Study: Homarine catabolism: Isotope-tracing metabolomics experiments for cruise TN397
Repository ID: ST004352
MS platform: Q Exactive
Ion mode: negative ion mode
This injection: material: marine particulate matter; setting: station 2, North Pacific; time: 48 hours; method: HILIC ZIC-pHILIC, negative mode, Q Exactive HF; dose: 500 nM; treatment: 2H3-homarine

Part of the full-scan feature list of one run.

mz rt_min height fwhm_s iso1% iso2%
165.041 6.54 7.2e4 10 - -
177.041 6.54 6.9e4 4 - -
226.085 6.54 6.7e4 9 - -
153.077 6.54 6.6e4 5 - -
182.047 6.54 6.0e4 9 - -
237.090 6.54 5.7e4 7 - -
149.071 6.54 5.7e4 5 - -
170.047 6.54 5.4e4 11 - -
125.046 6.54 5.4e4 8 - -
97.051 6.54 4.8e4 13 - -
129.030 6.54 4.7e4 4 - -
97.003 6.54 4.6e4 14 - -
176.082 6.55 1.2e5 5 - -
119.048 6.55 1.2e5 7 - -
243.100 6.55 9.9e4 15 - -
61.036 6.55 6.7e4 9 - -
123.626 6.55 4.6e4 13 - -
78.966 6.57 5.8e4 47 - -
251.079 6.58 8.3e4 23 - -
61.043 6.58 5.4e4 13 - -
243.062 6.60 4.4e5 21 - -
306.058 6.60 1.9e5 16 - -
61.002 6.60 1.1e5 18 - -
98.966 6.64 2.9e5 10 - -
61.004 6.66 1.6e5 5 - -
78.918 6.66 6.8e4 55 - -
279.039 6.66 6.5e4 11 - -
109.941 6.66 4.5e4 6 - -
151.039 6.69 4.8e4 7 - -
61.009 6.69 4.7e4 9 - -
134.071 6.72 6.2e5 4 - -
160.062 6.72 4.8e5 4 - -
65.997 6.72 4.7e5 5 - -
67.029 6.72 4.4e5 5 - -
112.040 6.72 4.0e5 4 - -
179.057 6.72 3.9e5 5 - -
200.094 6.72 3.9e5 4 - -
133.040 6.72 3.7e5 4 - -
119.024 6.72 3.6e5 4 - -
202.073 6.72 3.4e5 4 - -
125.035 6.72 3.2e5 5 - -
178.062 6.72 3.0e5 5 - -
225.089 6.72 3.0e5 5 - -
162.078 6.72 2.9e5 4 - -
94.040 6.72 2.9e5 4 - -
127.050 6.72 2.8e5 4 - -
98.035 6.72 2.7e5 4 - -
104.024 6.72 2.6e5 4 - -
112.051 6.72 2.5e5 4 - -
139.050 6.72 2.5e5 4 - -
117.020 6.72 2.5e5 4 - -
151.062 6.72 2.5e5 5 - -
174.078 6.72 2.5e5 4 - -
140.046 6.72 2.4e5 4 - -
216.089 6.72 2.4e5 4 - -
158.046 6.72 2.3e5 8 - -
204.089 6.72 2.2e5 4 - -
184.062 6.72 2.2e5 8 - -
164.046 6.72 2.2e5 5 - -
192.089 6.72 2.2e5 5 - -
94.004 6.72 2.1e5 5 - -
149.082 6.72 2.1e5 4 - -
191.093 6.72 2.1e5 6 - -
115.050 6.72 2.1e5 5 - -
148.062 6.72 2.1e5 4 - -
137.046 6.72 1.9e5 4 - -
138.030 6.72 1.8e5 4 - -
154.061 6.72 1.8e5 6 - -
193.073 6.72 1.8e5 6 - -
119.048 6.72 1.8e5 7 - -
164.082 6.72 1.8e5 4 - -
213.089 6.72 1.7e5 8 - -
139.062 6.72 1.7e5 5 - -
123.019 6.72 1.6e5 4 - -
85.040 6.72 1.6e5 5 - -
99.055 6.72 1.4e5 5 - -
176.094 6.72 1.4e5 8 - -
191.057 6.72 1.4e5 4 - -
143.035 6.72 1.3e5 11 - -
146.046 6.72 1.3e5 5 - -
125.071 6.72 1.3e5 5 - -
137.071 6.72 1.2e5 5 - -
96.044 6.72 1.2e5 6 - -
176.057 6.72 1.2e5 5 - -
228.089 6.72 1.1e5 12 - -
126.030 6.72 1.1e5 5 - -
230.105 6.72 1.0e5 8 - -
155.035 6.72 9.9e4 8 - -
93.019 6.72 9.5e4 5 - -
165.041 6.72 9.4e4 13 - -
196.063 6.72 9.4e4 10 - -
189.088 6.72 9.4e4 11 - -
101.035 6.72 9.3e4 9 - -
237.089 6.72 8.9e4 3 - -
158.035 6.72 8.3e4 8 - -
137.054 6.72 8.1e4 6 - -
172.051 6.72 7.4e4 11 - -
242.104 6.72 6.1e4 7 - -
114.055 6.72 5.6e4 23 - -
103.029 6.72 5.2e4 10 - -
199.170 6.75 4.7e4 5 - -
157.011 6.75 4.5e4 6 - -
159.077 6.76 9.8e4 32 - -
293.176 6.76 5.7e4 16 - -
215.010 6.76 5.6e4 5 - -
61.027 6.78 8.4e4 14 - -
154.947 6.78 8.0e4 35 - -
238.128 6.78 4.7e4 40 - -
337.906 6.78 4.6e4 12 - -
169.098 6.81 1.8e5 127 - -
194.906 6.81 4.4e4 5 - -
61.017 6.84 4.5e5 5 - -
116.928 6.84 1.9e5 91 - -
95.975 6.84 8.4e4 82 - -
80.011 6.87 6.5e4 28 - -
119.034 6.88 7.7e4 19 - -
157.011 6.88 6.0e4 5 - -
87.044 6.90 4.9e5 153 - -
151.062 6.95 1.2e5 15 - -
188.057 6.95 1.1e5 6 - -
179.057 6.95 1.0e5 7 - -
213.089 6.95 9.4e4 12 - -
84.027 6.95 8.4e4 62 - -
191.057 6.95 5.8e4 25 - -
154.062 6.95 5.8e4 7 - -
129.030 6.95 4.8e4 10 - -
117.019 6.96 8.1e4 7 - -
85.040 6.96 7.4e4 5 - -
336.080 6.96 6.5e4 22 - -
134.059 6.96 5.8e4 11 - -
112.014 6.96 5.7e4 53 - -
78.966 6.96 5.6e4 58 - -
228.089 6.96 5.4e4 27 - -
230.105 6.96 4.8e4 11 - -
187.073 6.96 4.7e4 14 - -
79.956 6.98 2.6e5 41 - -
125.990 6.98 1.2e5 9 - -
106.980 7.01 2.0e5 20 - -
82.960 7.01 5.3e4 27 - -
159.029 7.02 1.6e5 20 - -
61.009 7.02 5.3e4 15 - -
103.039 7.05 5.6e4 26 - -
129.018 7.05 4.6e4 6 - -
135.030 7.07 5.2e5 18 - -
99.055 7.07 5.8e4 36 - -
169.051 7.07 5.7e4 15 - -
96.019 7.07 5.3e4 9 - -
61.017 7.08 4.9e5 5 - -
151.051 7.08 8.6e4 8 - -
150.030 7.08 7.2e4 15 - -
203.093 7.08 7.0e4 17 - -
146.055 7.08 6.7e4 14 - -
154.061 7.08 6.6e4 8 - -
137.046 7.08 6.5e4 13 - -
237.089 7.08 5.5e4 9 - -
176.083 7.08 5.1e4 6 - -
302.001 7.10 4.6e4 8 - -
215.010 7.10 4.4e4 15 - -
96.976 7.11 3.5e5 20 - -
129.038 7.11 2.9e5 18 - -
201.089 7.11 6.3e4 14 - -
126.030 7.11 5.9e4 16 - -
133.051 7.13 4.5e5 23 - -
225.089 7.13 9.8e4 12 - -
115.029 7.13 6.3e4 29 - -
155.036 7.13 5.8e4 34 - -
149.082 7.13 5.6e4 8 - -
193.073 7.13 5.1e4 5 - -
176.057 7.13 4.4e4 5 - -
107.043 7.14 5.7e5 15 - -
93.028 7.14 5.3e4 45 - -
147.030 7.14 4.8e4 20 - -
85.040 7.16 7.9e4 17 - -
116.034 7.16 6.3e4 5 - -
119.048 7.16 5.2e4 8 - -
88.987 7.17 8.6e4 67 - -
148.043 7.19 1.9e5 18 - -
61.027 7.19 9.3e4 14 - -
110.024 7.19 6.4e4 16 - -
117.020 7.20 6.0e4 12 - -
337.907 7.22 4.8e4 9 - -
114.935 7.25 7.6e4 22 - -
109.005 7.26 9.2e4 13 - -
139.016 7.28 3.5e5 15 - -
62.012 7.28 5.6e4 4 - -
61.017 7.30 5.2e5 9 - -
146.046 7.31 5.5e4 13 - -
94.931 7.33 4.4e4 7 - -
298.957 7.34 1.1e5 35 - -
109.941 7.34 4.4e4 15 - -
226.083 7.36 9.4e4 10 - -
61.027 7.36 9.0e4 32 - -
191.057 7.36 5.0e4 19 - -
146.054 7.37 5.5e4 33 - -
61.036 7.39 1.2e5 42 - -
117.019 7.39 6.8e4 21 - -
156.056 7.39 6.0e4 4 - -
227.105 7.39 5.0e4 12 - -
122.975 7.40 6.8e4 46 - -
326.059 7.40 5.3e4 14 - -
